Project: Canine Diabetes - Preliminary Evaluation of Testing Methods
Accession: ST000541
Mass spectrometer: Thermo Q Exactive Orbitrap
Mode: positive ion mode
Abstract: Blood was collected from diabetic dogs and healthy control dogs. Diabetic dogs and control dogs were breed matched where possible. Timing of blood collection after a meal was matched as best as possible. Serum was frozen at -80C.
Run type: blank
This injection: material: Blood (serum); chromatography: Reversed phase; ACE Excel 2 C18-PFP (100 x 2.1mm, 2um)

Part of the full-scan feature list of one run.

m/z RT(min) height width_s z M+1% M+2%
121.0646 10.00 1.1e5 2 - - -
164.0466 10.00 1.0e5 2 - - -
91.0537 10.00 9.5e4 2 - - -
79.0178 10.00 2.4e5 6 - - -
152.5603 10.00 2.3e5 2 2 29 -
357.5753 10.00 1.6e5 2 2 48 -
181.0438 10.00 1.4e5 3 - - -
501.1535 10.00 1.2e5 2 1 15 -
168.5352 10.00 1.2e5 1 - - -
77.0382 10.00 8.9e4 1 - - -
159.5301 10.00 4.9e5 3 2 16 -
212.1638 10.00 2.0e5 2 - - -
160.5302 10.00 1.5e5 2 - - -
273.5769 10.00 1.5e5 2 2 17 -
401.1005 10.00 1.1e5 2 - - -
118.0650 10.00 9.1e4 2 - - -
230.1746 10.01 4.2e5 2 1 17 -
366.0849 10.01 2.8e5 3 - - -
252.1564 10.01 2.7e5 2 1 8 -
131.0307 10.01 1.8e5 3 - - -
277.0264 10.01 1.8e5 3 - - -
143.5551 10.01 1.0e5 3 - - -
143.0308 10.01 9.2e4 2 - - -
377.1850 10.01 1.7e5 2 1 31 -
197.1533 10.01 9.0e4 5 - - -
169.1219 10.02 1.9e5 26 - - -
216.1952 10.02 2.0e5 2 1 15 -
321.1439 10.02 1.6e5 3 1 24 -
102.5323 10.03 6.6e5 345 - - -
73.5316 10.03 1.4e5 1 - - -
238.1770 10.03 1.4e5 2 - - -
156.0417 10.03 9.4e4 21 - - -
203.0810 10.03 4.1e5 2 1 15 8
247.0707 10.03 3.6e5 2 1 14 -
82.5371 10.03 3.3e5 5 - - -
79.0178 10.03 2.3e5 3 - - -
82.0221 10.04 5.5e5 3 - - -
95.0438 10.04 2.7e5 6 - - -
213.1105 10.04 9.6e4 5 - - -
263.1610 10.04 2.7e5 3 1 18 -
223.1686 10.04 2.6e5 3 1 17 -
82.5370 10.05 3.2e5 1 - - -
91.5044 10.05 1.6e5 2 - - -
162.0757 10.05 1.6e5 2 - - -
214.6191 10.05 1.3e5 2 - - -
89.0080 10.05 1.0e5 3 - - -
349.2573 10.05 1.8e5 2 1 23 -
103.5316 10.06 1.1e5 11 - - -
90.5067 10.06 3.8e5 2 - - -
82.5370 10.06 3.2e5 1 - - -
73.5316 10.06 1.4e5 2 - - -
79.0178 10.06 2.2e5 3 - - -
191.1037 10.06 1.2e5 11 - - -
82.0221 10.07 6.0e5 2 - - -
109.0416 10.07 2.7e5 84 - - -
237.1091 10.07 1.9e5 2 1 15 -
91.5044 10.07 1.7e5 3 - - -
130.5088 10.07 1.4e5 33 - - -
88.5088 10.07 1.0e5 1 - - -
90.5483 10.07 9.2e4 12 - - -
82.5371 10.07 3.3e5 1 - - -
95.0438 10.07 2.9e5 5 - - -
83.5168 10.07 2.2e5 4 - - -
73.5316 10.07 1.5e5 1 - - -
323.1455 10.08 1.1e5 3 - - -
102.0063 10.10 3.1e5 10 - - -
73.5316 10.10 1.3e5 1 - - -
90.5067 10.10 4.0e5 2 - - -
82.5371 10.10 3.1e5 2 - - -
90.0084 10.10 9.8e4 4 - - -
146.4993 10.10 9.3e4 22 - - -
73.5316 10.11 1.6e5 3 - - -
225.1113 10.11 1.2e5 2 - - -
295.1511 10.11 9.5e4 3 - - -
88.5089 10.12 1.0e5 7 - - -
186.0184 10.13 1.6e5 83 - - -
82.0221 10.13 6.5e5 3 - - -
102.1413 10.13 1.3e5 2 - - -
83.5168 10.14 2.7e5 4 - - -
82.0191 10.14 1.3e5 3 - - -
162.0757 10.14 1.2e5 2 - - -
101.9249 10.14 1.1e5 2 - - -
90.5067 10.15 4.0e5 1 - - -
79.0178 10.15 2.2e5 3 - - -
183.1375 10.15 9.0e4 9 - - -
82.5371 10.15 3.4e5 3 - - -
95.0438 10.15 2.7e5 3 - - -
323.1454 10.15 1.4e5 2 1 19 -
89.0081 10.15 1.4e5 7 - - -
213.1456 10.16 6.5e5 2 1 11 -
191.1637 10.16 4.5e5 2 1 10 -
311.1456 10.16 1.7e5 2 - - -
347.2296 10.17 1.3e5 2 1 18 -
79.0178 10.18 2.0e5 2 - - -
143.1064 10.18 1.7e5 10 - - -
82.0221 10.18 5.9e5 2 - - -
77.9985 10.18 1.2e5 1 - - -
141.1272 10.18 8.7e4 6 - - -
95.0438 10.19 2.7e5 2 - - -
126.0049 10.19 9.0e4 29 - - -
82.5371 10.20 3.4e5 2 - - -
73.5316 10.20 1.5e5 2 - - -
77.9985 10.20 1.1e5 2 - - -
89.0081 10.21 1.3e5 3 - - -
91.5045 10.21 1.8e5 8 - - -
82.5371 10.22 3.8e5 2 - - -
88.5089 10.22 8.7e4 2 - - -
77.9985 10.23 1.4e5 3 - - -
102.1409 10.23 1.0e5 3 - - -
83.5169 10.23 2.2e5 4 - - -
349.2576 10.23 1.7e5 2 - - -
214.6192 10.23 9.5e4 2 - - -
101.9256 10.24 1.1e5 2 - - -
90.5068 10.24 4.3e5 4 - - -
102.0067 10.24 3.1e5 11 - - -
90.0085 10.24 1.1e5 8 - - -
129.0909 10.25 9.7e4 9 - - -
73.5316 10.25 1.5e5 2 - - -
90.5067 10.27 4.8e5 2 - - -
351.2013 10.27 8.9e4 2 - - -
83.5168 10.27 2.0e5 1 - - -
88.5089 10.27 1.1e5 4 - - -
82.5371 10.28 3.3e5 2 - - -
79.0178 10.28 2.3e5 8 - - -
193.0441 10.29 1.0e5 2 2 26 -
265.0812 10.29 1.1e5 2 - - -
90.0086 10.29 9.5e4 2 - - -
89.0081 10.30 1.4e5 5 - - -
152.9468 10.30 9.5e4 50 - - -
82.0221 10.30 5.8e5 6 - - -
82.5371 10.30 3.3e5 3 - - -
73.5316 10.32 1.6e5 3 - - -
77.9985 10.32 1.1e5 3 - - -
255.9432 10.32 9.3e4 50 - - -
95.0438 10.32 2.8e5 2 - - -
500.3785 10.32 2.2e5 5 1 32 -
89.0081 10.32 1.5e5 3 - - -
311.1458 10.33 1.6e5 3 - - -
234.1458 10.33 9.3e4 2 - - -
227.1273 10.34 1.2e5 2 - - -
90.5068 10.34 4.9e5 5 - - -
83.5168 10.34 2.2e5 3 - - -
79.0178 10.34 2.1e5 1 - - -
73.5317 10.34 1.4e5 2 - - -
77.9985 10.34 1.2e5 4 - - -
171.1377 10.34 1.1e5 5 - - -
101.9256 10.35 9.1e4 2 - - -
102.0063 10.35 3.0e5 7 - - -
91.5045 10.35 2.0e5 6 - - -
82.0221 10.35 5.7e5 2 - - -
92.5223 10.36 3.6e5 4 - - -
79.0178 10.36 2.0e5 1 - - -
99.0138 10.37 2.2e5 6 - - -
104.5318 10.37 1.6e5 84 - - -
90.5068 10.37 4.5e5 2 - - -
387.2730 10.37 1.9e5 2 1 24 -
427.2657 10.37 1.4e5 2 1 28 -
84.0637 10.38 3.1e5 20 - - -
95.0438 10.38 2.8e5 3 - - -
313.1976 10.38 2.0e5 4 - - -
291.2159 10.38 2.0e5 4 - - -
73.5316 10.38 1.6e5 1 - - -
81.5181 10.38 5.6e5 84 1 4 -
317.1487 10.38 9.2e4 2 - - -
88.5089 10.39 1.0e5 5 - - -
308.2421 10.39 1.6e5 4 1 18 -
73.5316 10.40 1.5e5 2 - - -
82.5371 10.40 3.0e5 3 - - -
83.5168 10.41 2.1e5 2 - - -
89.0081 10.41 1.4e5 2 - - -
90.5067 10.41 4.9e5 2 - - -
79.0178 10.41 2.0e5 3 - - -
102.1412 10.41 1.2e5 2 - - -
77.9985 10.41 1.2e5 2 - - -
83.5168 10.42 2.3e5 1 - - -
91.5045 10.42 2.1e5 3 - - -
199.1324 10.43 1.4e5 2 - - -
124.5434 10.43 2.4e5 85 - - -
169.0750 10.43 1.8e5 2 - - -
217.1429 10.43 1.6e5 2 - - -
82.0192 10.43 1.1e5 4 - - -
83.5168 10.44 2.2e5 3 - - -
123.0802 10.44 1.5e5 6 - - -
73.5316 10.44 1.5e5 4 - - -
369.1876 10.44 1.2e5 3 1 25 -
91.5044 10.44 1.8e5 1 - - -
77.9985 10.45 1.2e5 27 - - -
101.9249 10.45 1.2e5 5 - - -
79.0178 10.46 2.1e5 3 - - -
89.0079 10.46 1.4e5 1 - - -
242.6320 10.46 3.6e5 2 2 29 -
422.3102 10.46 1.7e5 2 1 28 -
222.1186 10.46 1.5e5 2 2 25 -
101.9276 10.46 8.7e4 1 - - -
405.2836 10.46 6.1e5 2 1 24 -
82.5371 10.46 3.2e5 2 - - -
387.2730 10.46 2.3e5 2 1 21 -
99.0138 10.47 2.0e5 46 - - -
95.0438 10.47 2.8e5 10 - - -
88.0756 10.47 2.5e5 18 - - -
